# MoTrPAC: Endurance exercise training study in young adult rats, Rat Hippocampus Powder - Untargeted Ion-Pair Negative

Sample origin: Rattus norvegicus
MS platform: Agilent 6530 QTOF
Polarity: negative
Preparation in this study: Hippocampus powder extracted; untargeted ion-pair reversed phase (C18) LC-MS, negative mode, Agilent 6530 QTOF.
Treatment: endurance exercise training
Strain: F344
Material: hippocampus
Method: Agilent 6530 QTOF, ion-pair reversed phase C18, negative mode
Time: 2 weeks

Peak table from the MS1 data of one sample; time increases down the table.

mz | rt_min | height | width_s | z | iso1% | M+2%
427.015 | 7.87 | 2.1e3 | 7 | - | - | -
553.048 | 7.87 | 2.0e3 | 7 | - | - | -
685.008 | 7.87 | 1.8e3 | 8 | - | - | -
789.003 | 7.87 | 1.8e3 | 7 | - | - | -
706.993 | 7.87 | 1.5e3 | 8 | - | - | -
1113.042 | 7.87 | 1.4e3 | 7 | - | - | -
1121.052 | 7.87 | 1.4e3 | 7 | - | - | -
1053.006 | 7.87 | 1.3e3 | 8 | - | - | -
481.018 | 7.87 | 1.3e3 | 6 | - | - | -
946.004 | 7.87 | 1.3e3 | 7 | - | - | -
1036.037 | 7.87 | 1.2e3 | 6 | - | - | -
700.154 | 7.87 | 1.1e3 | 6 | - | - | -
945.045 | 7.87 | 1.0e3 | 5 | - | - | -
178.886 | 7.87 | 9.8e2 | 11 | - | - | -
951.058 | 7.89 | 4.4e3 | 7 | 1 | 38 | 20
691.028 | 7.89 | 3.2e3 | 6 | 1 | 32 | -
1163.081 | 7.89 | 2.7e3 | 5 | 1 | 43 | 28
1031.028 | 7.89 | 2.3e3 | 6 | - | - | -
1009.047 | 7.89 | 2.0e3 | 6 | - | - | -
503.001 | 7.89 | 2.0e3 | 7 | - | - | -
1100.043 | 7.89 | 1.8e3 | 5 | 1 | 47 | -
599.985 | 7.89 | 1.8e3 | 8 | - | - | -
748.005 | 7.89 | 1.5e3 | 5 | - | - | -
1037.045 | 7.89 | 1.3e3 | 8 | - | - | -
530.996 | 7.89 | 1.1e3 | 7 | - | - | -
1049.025 | 7.89 | 1.1e3 | 6 | - | - | -
713.012 | 7.89 | 1.0e3 | 6 | - | - | -
1091.056 | 7.89 | 1.0e3 | 6 | - | - | -
703.012 | 7.89 | 1.0e3 | 7 | - | - | -
769.988 | 7.89 | 9.6e2 | 6 | 1 | 76 | -
630.111 | 7.89 | 9.3e2 | 4 | - | - | -
754.025 | 7.90 | 3.7e3 | 6 | 1 | 25 | -
471.039 | 7.90 | 1.3e3 | 5 | - | - | -
560.199 | 7.90 | 1.0e3 | 7 | - | - | -
1143.043 | 7.90 | 1.0e3 | 15 | - | - | -
768.974 | 7.90 | 9.8e2 | 6 | - | - | -
1135.019 | 7.90 | 9.3e2 | 9 | - | - | -
1116.001 | 7.92 | 1.5e3 | 6 | - | - | -
486.965 | 7.92 | 9.4e2 | 5 | - | - | -
1010.053 | 7.95 | 2.6e3 | 6 | - | - | -
1054.014 | 7.95 | 1.8e3 | 8 | - | - | -
1093.035 | 7.97 | 3.2e3 | 5 | 1 | 39 | -
422.925 | 7.97 | 2.1e3 | 5 | - | - | -
1032.031 | 7.97 | 2.0e3 | 6 | - | - | -
1041.028 | 7.97 | 1.8e3 | 4 | - | - | -
532.011 | 7.99 | 3.4e3 | 8 | - | - | -
1071.051 | 7.99 | 3.4e3 | 6 | 1 | 58 | -
1078.019 | 7.99 | 2.7e3 | 5 | 1 | 58 | -
1087.019 | 7.99 | 2.0e3 | 7 | - | - | -
1019.050 | 7.99 | 1.8e3 | 4 | - | - | -
851.980 | 7.99 | 1.2e3 | 7 | - | - | -
992.039 | 7.99 | 1.0e3 | 10 | - | - | -
880.032 | 7.99 | 9.6e2 | 7 | - | - | -
1163.002 | 7.99 | 9.4e2 | 8 | - | - | -
517.002 | 8.00 | 3.4e3 | 7 | 1 | 25 | 27
1065.043 | 8.00 | 3.3e3 | 6 | - | - | -
1043.059 | 8.00 | 3.3e3 | 7 | 1 | 47 | -
466.003 | 8.00 | 2.0e3 | 6 | - | - | -
902.009 | 8.00 | 1.5e3 | 7 | - | - | -
801.989 | 8.00 | 1.1e3 | 7 | - | - | -
939.004 | 8.00 | 9.7e2 | 7 | - | - | -
1049.070 | 8.02 | 4.2e3 | 7 | 1 | 42 | -
769.018 | 8.02 | 3.8e3 | 6 | 1 | 34 | -
717.020 | 8.02 | 3.5e3 | 7 | 1 | 29 | -
754.009 | 8.02 | 3.4e3 | 6 | - | - | -
1084.070 | 8.02 | 2.6e3 | 5 | 2 | 73 | -
384.006 | 8.02 | 2.2e3 | 7 | - | - | -
1080.584 | 8.02 | 2.0e3 | 5 | - | - | -
902.552 | 8.02 | 1.7e3 | 4 | - | - | -
1124.011 | 8.02 | 1.7e3 | 6 | - | - | -
1065.573 | 8.02 | 1.6e3 | 4 | - | - | -
268.898 | 8.02 | 1.6e3 | 7 | - | - | -
444.984 | 8.02 | 1.4e3 | 6 | - | - | -
810.982 | 8.02 | 1.3e3 | 8 | - | - | -
446.934 | 8.02 | 1.2e3 | 5 | - | - | -
847.978 | 8.02 | 1.2e3 | 6 | - | - | -
895.046 | 8.02 | 1.1e3 | 6 | - | - | -
1193.034 | 8.02 | 1.0e3 | 5 | - | - | -
970.053 | 8.02 | 1.0e3 | 6 | - | - | -
1087.553 | 8.02 | 9.4e2 | 6 | - | - | -
910.059 | 8.04 | 2.4e3 | 5 | 2 | 60 | -
431.988 | 8.04 | 2.4e3 | 7 | - | - | -
899.068 | 8.04 | 1.7e3 | 4 | - | - | -
921.047 | 8.04 | 1.7e3 | 4 | 2 | 82 | -
459.991 | 8.04 | 1.6e3 | 5 | - | - | -
1073.584 | 8.04 | 1.6e3 | 5 | - | - | -
1154.026 | 8.04 | 1.4e3 | 6 | - | - | -
1076.563 | 8.04 | 1.4e3 | 5 | 2 | 66 | -
933.236 | 8.04 | 1.3e3 | 5 | - | - | -
845.006 | 8.04 | 1.2e3 | 6 | - | - | -
1114.041 | 8.04 | 1.2e3 | 4 | - | - | -
784.985 | 8.04 | 1.0e3 | 5 | - | - | -
853.989 | 8.04 | 1.0e3 | 7 | - | - | -
829.996 | 8.04 | 1.0e3 | 6 | - | - | -
918.051 | 8.04 | 1.0e3 | 6 | - | - | -
1100.074 | 8.04 | 9.4e2 | 8 | - | - | -
980.951 | 8.05 | 3.8e3 | 7 | - | - | -
1091.576 | 8.05 | 2.8e3 | 5 | 2 | 82 | -
913.546 | 8.05 | 2.1e3 | 4 | - | - | -
1126.037 | 8.05 | 2.0e3 | 5 | 1 | 51 | -
61.986 | 8.05 | 2.0e3 | 7 | - | - | -
906.573 | 8.05 | 1.7e3 | 4 | - | - | -
1095.560 | 8.05 | 1.6e3 | 4 | - | - | -
1102.561 | 8.05 | 1.4e3 | 5 | - | - | -
481.976 | 8.05 | 1.3e3 | 4 | - | - | -
1110.552 | 8.05 | 1.2e3 | 6 | - | - | -
1195.994 | 8.05 | 1.2e3 | 5 | - | - | -
1140.025 | 8.05 | 1.2e3 | 11 | - | - | -
461.945 | 8.05 | 1.2e3 | 6 | - | - | -
541.985 | 8.05 | 9.6e2 | 5 | - | - | -
447.029 | 8.10 | 3.7e3 | 5 | - | - | -
1097.142 | 8.10 | 2.7e3 | 5 | - | - | -
1134.128 | 8.10 | 2.2e3 | 4 | - | - | -
917.050 | 8.10 | 1.8e3 | 5 | - | - | -
854.049 | 8.10 | 1.5e3 | 6 | - | - | -
811.042 | 8.10 | 1.4e3 | 4 | - | - | -
839.036 | 8.10 | 1.2e3 | 3 | - | - | -
916.277 | 8.10 | 9.7e2 | 6 | - | - | -
763.062 | 8.12 | 1.9e3 | 4 | - | - | -
818.059 | 8.12 | 1.4e3 | 6 | - | - | -
1002.026 | 8.12 | 1.0e3 | 7 | 1 | 49 | -
1069.109 | 8.12 | 9.7e2 | 6 | - | - | -
1062.125 | 8.12 | 9.3e2 | 7 | - | - | -
721.054 | 8.14 | 1.1e3 | 9 | - | - | -
699.073 | 8.15 | 1.9e3 | 7 | - | - | -
532.005 | 8.17 | 1.0e3 | 8 | - | - | -
463.010 | 8.25 | 1.2e3 | 22 | - | - | -
59.015 | 8.32 | 1.1e3 | 8 | - | - | -
658.260 | 8.34 | 1.1e3 | 9 | - | - | -
505.000 | 8.35 | 1.1e3 | 21 | - | - | -
611.143 | 8.35 | 1.0e3 | 15 | - | - | -
465.988 | 8.35 | 1.0e3 | 5 | - | - | -
61.989 | 8.40 | 3.6e3 | 17 | - | - | -
130.944 | 8.40 | 1.6e3 | 17 | - | - | -
1096.101 | 8.49 | 4.0e3 | 13 | - | - | -
794.060 | 8.49 | 3.6e3 | 14 | - | - | -
899.624 | 8.49 | 3.6e3 | 11 | 2 | 64 | -
1163.104 | 8.49 | 2.4e3 | 4 | - | - | -
819.085 | 8.49 | 2.1e3 | 16 | - | - | -
666.102 | 8.49 | 1.7e3 | 12 | - | - | -
1057.185 | 8.49 | 1.7e3 | 14 | - | - | -
670.092 | 8.49 | 1.6e3 | 13 | - | - | -
516.052 | 8.49 | 1.4e3 | 12 | - | - | -
908.106 | 8.49 | 1.2e3 | 8 | - | - | -
507.020 | 8.49 | 1.1e3 | 16 | - | - | -
1102.119 | 8.49 | 9.5e2 | 16 | - | - | -
504.046 | 8.50 | 3.9e3 | 13 | - | - | -
888.632 | 8.50 | 3.2e3 | 10 | - | - | -
1070.650 | 8.50 | 3.1e3 | 10 | - | - | -
1081.640 | 8.50 | 2.7e3 | 11 | - | - | -
1098.099 | 8.50 | 2.3e3 | 11 | 1 | 45 | -
78.961 | 8.50 | 2.3e3 | 11 | - | - | -
319.037 | 8.50 | 2.2e3 | 8 | - | - | -
797.102 | 8.50 | 2.1e3 | 14 | - | - | -
62.175 | 8.50 | 1.8e3 | 10 | - | - | -
63.293 | 8.50 | 1.8e3 | 9 | - | - | -
1013.163 | 8.50 | 1.7e3 | 8 | - | - | -
461.996 | 8.50 | 1.7e3 | 13 | - | - | -
128.930 | 8.50 | 1.7e3 | 7 | - | - | -
65.233 | 8.50 | 1.7e3 | 9 | - | - | -
64.584 | 8.50 | 1.6e3 | 8 | - | - | -
63.345 | 8.50 | 1.5e3 | 8 | - | - | -
93.862 | 8.50 | 1.2e3 | 8 | - | - | -
84.449 | 8.50 | 1.2e3 | 7 | - | - | -
62.972 | 8.50 | 1.0e3 | 7 | - | - | -
1066.169 | 8.50 | 9.6e2 | 11 | - | - | -
103.742 | 8.50 | 9.5e2 | 5 | - | - | -
820.999 | 8.50 | 9.4e2 | 13 | - | - | -
79.267 | 8.52 | 2.9e3 | 5 | - | - | -
61.168 | 8.52 | 2.9e3 | 6 | - | - | -
61.697 | 8.52 | 2.8e3 | 8 | - | - | -
59.853 | 8.52 | 2.1e3 | 6 | - | - | -
102.108 | 8.52 | 2.1e3 | 5 | - | - | -
61.857 | 8.52 | 2.0e3 | 8 | - | - | -
91.795 | 8.52 | 1.9e3 | 6 | - | - | -
102.175 | 8.52 | 1.9e3 | 5 | - | - | -
63.535 | 8.52 | 1.8e3 | 9 | - | - | -
537.080 | 8.52 | 1.7e3 | 5 | - | - | -
79.150 | 8.52 | 1.7e3 | 6 | - | - | -
103.546 | 8.52 | 1.7e3 | 5 | - | - | -
91.699 | 8.52 | 1.6e3 | 7 | - | - | -
75.263 | 8.52 | 1.5e3 | 6 | - | - | -
64.746 | 8.52 | 1.5e3 | 8 | - | - | -
1077.181 | 8.52 | 1.5e3 | 10 | - | - | -
60.905 | 8.52 | 1.5e3 | 5 | - | - | -
60.825 | 8.52 | 1.3e3 | 5 | - | - | -
443.985 | 8.52 | 1.2e3 | 11 | - | - | -
62.493 | 8.52 | 1.2e3 | 8 | - | - | -
538.082 | 8.52 | 1.1e3 | 14 | - | - | -
886.122 | 8.52 | 1.1e3 | 12 | - | - | -
59.907 | 8.54 | 3.5e3 | 5 | - | - | -
60.117 | 8.54 | 3.3e3 | 6 | - | - | -
59.880 | 8.54 | 3.3e3 | 7 | - | - | -
61.115 | 8.54 | 3.1e3 | 6 | - | - | -
60.011 | 8.54 | 3.1e3 | 5 | - | - | -
60.038 | 8.54 | 3.0e3 | 7 | - | - | -
89.744 | 8.54 | 2.9e3 | 6 | - | - | -
59.803 | 8.54 | 2.9e3 | 7 | - | - | -
62.334 | 8.54 | 2.7e3 | 7 | - | - | -
61.776 | 8.54 | 2.7e3 | 8 | - | - | -
61.617 | 8.54 | 2.5e3 | 8 | - | - | -
89.836 | 8.54 | 2.5e3 | 4 | - | - | -
738.085 | 8.54 | 2.5e3 | 14 | - | - | -
61.221 | 8.54 | 2.5e3 | 7 | - | - | -
793.046 | 8.54 | 2.4e3 | 11 | - | - | -
79.209 | 8.54 | 2.4e3 | 7 | - | - | -
62.280 | 8.54 | 2.3e3 | 7 | - | - | -
79.384 | 8.54 | 2.2e3 | 6 | - | - | -
124.244 | 8.54 | 2.2e3 | 9 | - | - | -
100.678 | 8.54 | 2.1e3 | 4 | - | - | -
100.808 | 8.54 | 2.1e3 | 6 | - | - | -
89.651 | 8.54 | 2.0e3 | 5 | - | - | -
126.580 | 8.54 | 1.9e3 | 5 | - | - | -
102.237 | 8.54 | 1.9e3 | 6 | - | - | -
1097.103 | 8.54 | 1.9e3 | 11 | - | - | -
100.742 | 8.54 | 1.8e3 | 5 | - | - | -
81.810 | 8.54 | 1.8e3 | 7 | - | - | -
62.228 | 8.54 | 1.8e3 | 6 | - | - | -
102.303 | 8.54 | 1.7e3 | 5 | - | - | -
125.729 | 8.54 | 1.6e3 | 4 | - | - | -
81.930 | 8.54 | 1.5e3 | 6 | - | - | -
100.614 | 8.54 | 1.5e3 | 4 | - | - | -
125.517 | 8.54 | 1.4e3 | 4 | - | - | -
61.273 | 8.54 | 1.4e3 | 5 | - | - | -
90.720 | 8.54 | 1.4e3 | 4 | - | - | -
125.463 | 8.54 | 1.3e3 | 4 | - | - | -
90.768 | 8.54 | 1.3e3 | 4 | - | - | -
63.133 | 8.54 | 1.3e3 | 7 | - | - | -
51.300 | 8.54 | 1.3e3 | 5 | - | - | -
124.179 | 8.54 | 1.1e3 | 6 | - | - | -
60.194 | 8.54 | 1.0e3 | 5 | - | - | -
61.062 | 8.55 | 3.7e3 | 7 | - | - | -
80.565 | 8.55 | 2.8e3 | 6 | - | - | -
1059.156 | 8.55 | 2.8e3 | 11 | 1 | 53 | -
80.507 | 8.55 | 2.6e3 | 6 | - | - | -
81.871 | 8.55 | 2.4e3 | 7 | - | - | -
61.010 | 8.55 | 2.3e3 | 7 | - | - | -
885.625 | 8.55 | 2.2e3 | 9 | 1 | 40 | -
80.625 | 8.55 | 2.2e3 | 5 | - | - | -
80.685 | 8.55 | 2.0e3 | 5 | - | - | -
447.985 | 8.55 | 1.6e3 | 8 | - | - | -
80.447 | 8.55 | 1.5e3 | 7 | - | - | -
91.889 | 8.55 | 1.4e3 | 5 | - | - | -
125.800 | 8.55 | 1.3e3 | 5 | - | - | -
60.951 | 8.55 | 1.3e3 | 4 | - | - | -
91.839 | 8.55 | 1.3e3 | 6 | - | - | -
93.768 | 8.55 | 1.2e3 | 6 | - | - | -
52.854 | 8.55 | 1.2e3 | 10 | - | - | -
51.375 | 8.55 | 1.1e3 | 5 | - | - | -
96.970 | 8.55 | 1.1e3 | 9 | - | - | -
430.063 | 8.55 | 1.0e3 | 8 | - | - | -
107.479 | 8.55 | 9.6e2 | 5 | - | - | -
63.455 | 8.57 | 3.2e3 | 9 | - | - | -
1160.140 | 8.57 | 3.0e3 | 12 | 1 | 45 | -
707.137 | 8.57 | 2.0e3 | 8 | - | - | -
81.753 | 8.57 | 1.6e3 | 7 | - | - | -
410.054 | 8.57 | 1.5e3 | 10 | - | - | -
889.635 | 8.57 | 1.4e3 | 10 | - | - | -
65.885 | 8.57 | 1.2e3 | 8 | - | - | -
1140.106 | 8.57 | 1.2e3 | 11 | - | - | -
64.692 | 8.57 | 1.2e3 | 7 | - | - | -
54.652 | 8.57 | 1.0e3 | 10 | - | - | -
62.575 | 8.57 | 1.0e3 | 8 | - | - | -
75.090 | 8.57 | 9.9e2 | 6 | - | - | -
56.245 | 8.57 | 9.8e2 | 10 | - | - | -
348.061 | 8.59 | 3.7e3 | 9 | - | - | -
1070.148 | 8.59 | 3.6e3 | 10 | 1 | 51 | -
889.132 | 8.59 | 2.8e3 | 10 | - | - | -
1084.646 | 8.59 | 2.7e3 | 6 | - | - | -
896.617 | 8.59 | 2.4e3 | 11 | 2 | 62 | -
63.615 | 8.59 | 1.6e3 | 9 | - | - | -
809.060 | 8.59 | 1.3e3 | 12 | - | - | -
65.397 | 8.59 | 1.3e3 | 9 | - | - | -
815.026 | 8.59 | 1.2e3 | 16 | - | - | -
83.127 | 8.59 | 1.2e3 | 7 | - | - | -
1100.117 | 8.60 | 4.2e3 | 14 | 1 | 53 | -
368.038 | 8.60 | 2.8e3 | 13 | - | - | -
1118.081 | 8.60 | 2.1e3 | 8 | - | - | -
1092.127 | 8.60 | 1.4e3 | 4 | 2 | 96 | -
576.075 | 8.60 | 1.3e3 | 12 | - | - | -
66.539 | 8.60 | 1.2e3 | 9 | - | - | -
886.129 | 8.60 | 1.1e3 | 8 | 2 | 81 | -
606.086 | 8.62 | 3.8e3 | 15 | 1 | 34 | -
526.028 | 8.62 | 3.4e3 | 9 | - | - | -
1056.178 | 8.62 | 3.0e3 | 4 | - | - | -
1163.103 | 8.62 | 2.9e3 | 9 | 1 | 49 | 18
516.011 | 8.62 | 2.9e3 | 10 | - | - | -
1182.122 | 8.62 | 2.6e3 | 9 | 1 | 45 | -
942.111 | 8.62 | 2.1e3 | 6 | - | - | -
1080.139 | 8.62 | 1.9e3 | 13 | - | - | -
453.015 | 8.62 | 1.5e3 | 21 | - | - | -
822.061 | 8.62 | 1.5e3 | 17 | - | - | -
1162.085 | 8.62 | 1.1e3 | 6 | - | - | -
568.045 | 8.64 | 2.5e3 | 4 | - | - | -
432.037 | 8.64 | 2.5e3 | 14 | - | - | -
835.057 | 8.64 | 1.9e3 | 15 | - | - | -
915.110 | 8.64 | 1.7e3 | 6 | - | - | -
953.136 | 8.64 | 1.5e3 | 4 | - | - | -
608.029 | 8.64 | 1.4e3 | 10 | - | - | -
853.218 | 8.64 | 1.0e3 | 4 | - | - | -
884.287 | 8.64 | 9.8e2 | 4 | - | - | -
532.044 | 8.65 | 3.9e3 | 10 | 1 | 18 | -
513.037 | 8.65 | 3.7e3 | 12 | - | - | -
1106.126 | 8.65 | 3.0e3 | 9 | 1 | 37 | -
1185.093 | 8.65 | 2.7e3 | 6 | - | - | -
816.046 | 8.65 | 2.3e3 | 12 | - | - | -
535.018 | 8.65 | 2.3e3 | 12 | - | - | -
731.086 | 8.65 | 2.0e3 | 5 | - | - | -
814.073 | 8.65 | 1.9e3 | 14 | - | - | -
795.064 | 8.65 | 1.4e3 | 14 | - | - | -
586.047 | 8.65 | 1.4e3 | 14 | - | - | -
937.088 | 8.65 | 1.3e3 | 6 | - | - | -
975.129 | 8.65 | 1.3e3 | 4 | - | - | -
611.006 | 8.65 | 1.2e3 | 11 | - | - | -
466.012 | 8.65 | 1.1e3 | 15 | - | - | -
1191.106 | 8.65 | 1.1e3 | 7 | - | - | -
1011.310 | 8.67 | 2.4e3 | 9 | 1 | 54 | -
529.007 | 8.67 | 1.4e3 | 7 | - | - | -
614.047 | 8.67 | 1.3e3 | 6 | - | - | -
1096.286 | 8.67 | 9.7e2 | 7 | - | - | -
885.056 | 8.69 | 3.2e3 | 10 | 1 | 34 | -
879.038 | 8.69 | 1.2e3 | 11 | - | - | -
901.028 | 8.69 | 1.1e3 | 9 | - | - | -
970.033 | 8.70 | 1.7e3 | 10 | 1 | 35 | -
600.989 | 8.70 | 1.0e3 | 18 | - | - | -
1055.010 | 8.72 | 9.7e2 | 10 | - | - | -
920.034 | 8.74 | 1.1e3 | 8 | - | - | -
306.077 | 8.74 | 1.0e3 | 12 | - | - | -
506.157 | 8.77 | 3.4e3 | 5 | 1 | 17 | -
875.200 | 8.77 | 1.1e3 | 9 | - | - | -
608.099 | 8.77 | 1.0e3 | 8 | - | - | -
1051.945 | 8.77 | 9.9e2 | 11 | - | - | -
61.989 | 8.94 | 3.9e3 | 14 | - | - | -
130.944 | 8.94 | 1.4e3 | 6 | - | - | -
675.109 | 8.95 | 1.3e3 | 5 | - | - | -
59.015 | 8.95 | 1.0e3 | 26 | - | - | -
528.137 | 8.97 | 1.4e3 | 4 | - | - | -
1002.171 | 8.99 | 3.3e3 | 6 | 1 | 64 | 36
677.091 | 8.99 | 2.9e3 | 4 | - | - | -
1024.153 | 8.99 | 2.4e3 | 4 | 1 | 38 | -
756.049 | 8.99 | 1.2e3 | 11 | - | - | -
734.066 | 8.99 | 1.2e3 | 14 | - | - | -
306.077 | 9.00 | 4.1e3 | 7 | - | - | -
962.181 | 9.00 | 3.7e3 | 4 | 1 | 65 | -
740.085 | 9.00 | 2.4e3 | 4 | 1 | 38 | -
671.078 | 9.00 | 1.8e3 | 15 | - | - | -
871.174 | 9.00 | 1.5e3 | 5 | - | - | -
1118.306 | 9.00 | 1.4e3 | 5 | - | - | -
1112.736 | 9.00 | 1.2e3 | 8 | - | - | -
762.069 | 9.00 | 1.2e3 | 13 | - | - | -
1102.744 | 9.00 | 1.0e3 | 10 | - | - | -
951.190 | 9.00 | 9.9e2 | 10 | - | - | -
974.202 | 9.02 | 1.6e3 | 13 | - | - | -
1091.751 | 9.02 | 1.3e3 | 8 | - | - | -
652.171 | 9.04 | 2.3e3 | 9 | 1 | 39 | -
607.083 | 9.04 | 1.2e3 | 8 | - | - | -
753.084 | 9.05 | 1.4e3 | 10 | - | - | -
261.074 | 9.07 | 4.1e3 | 7 | - | - | -
844.359 | 9.07 | 2.4e3 | 10 | 1 | 42 | -
650.098 | 9.07 | 1.9e3 | 13 | - | - | -
731.103 | 9.07 | 1.6e3 | 12 | - | - | -
1090.753 | 9.07 | 1.5e3 | 9 | - | - | -
909.220 | 9.07 | 1.0e3 | 7 | - | - | -
947.183 | 9.07 | 9.5e2 | 9 | - | - | -
667.065 | 9.09 | 2.4e3 | 10 | 1 | 43 | 68
948.175 | 9.09 | 2.0e3 | 8 | - | - | -
247.058 | 9.09 | 1.9e3 | 5 | - | - | -
275.089 | 9.09 | 1.6e3 | 8 | - | - | -
651.096 | 9.09 | 1.4e3 | 11 | - | - | -
895.207 | 9.09 | 1.3e3 | 7 | - | - | -
802.311 | 9.09 | 1.0e3 | 13 | - | - | -
950.692 | 9.09 | 1.0e3 | 8 | - | - | -
970.154 | 9.09 | 9.4e2 | 6 | - | - | -
773.197 | 9.10 | 1.7e3 | 8 | 1 | 57 | -
1166.271 | 9.10 | 1.6e3 | 6 | - | - | -
1101.746 | 9.10 | 1.5e3 | 7 | - | - | -
733.051 | 9.10 | 1.5e3 | 14 | - | - | -
917.198 | 9.10 | 1.3e3 | 6 | - | - | -
661.128 | 9.10 | 1.3e3 | 8 | - | - | -
939.198 | 9.10 | 1.2e3 | 11 | - | - | -
1007.238 | 9.10 | 1.0e3 | 6 | - | - | -
881.191 | 9.12 | 1.5e3 | 6 | - | - | -
996.178 | 9.12 | 9.5e2 | 10 | - | - | -
303.119 | 9.12 | 9.2e2 | 5 | - | - | -
903.173 | 9.14 | 1.1e3 | 8 | - | - | -
279.010 | 9.15 | 1.3e3 | 6 | - | - | -
1038.021 | 9.19 | 3.4e3 | 7 | 1 | 27 | -
1148.220 | 9.19 | 1.8e3 | 4 | - | - | -
1170.206 | 9.19 | 1.5e3 | 5 | 1 | 36 | -
485.102 | 9.19 | 1.4e3 | 7 | - | - | -
397.037 | 9.19 | 1.0e3 | 7 | - | - | -
866.144 | 9.20 | 3.1e3 | 7 | 1 | 43 | -
304.061 | 9.20 | 1.8e3 | 7 | 1 | 33 | -
117.020 | 9.22 | 2.9e3 | 9 | - | - | -
1033.216 | 9.22 | 2.6e3 | 5 | 1 | 36 | -
564.065 | 9.22 | 1.2e3 | 6 | - | - | -
1055.198 | 9.24 | 3.1e3 | 6 | 1 | 59 | 96
1077.178 | 9.24 | 1.8e3 | 7 | - | - | -
768.127 | 9.24 | 1.8e3 | 7 | - | - | -
676.064 | 9.24 | 1.3e3 | 4 | - | - | -
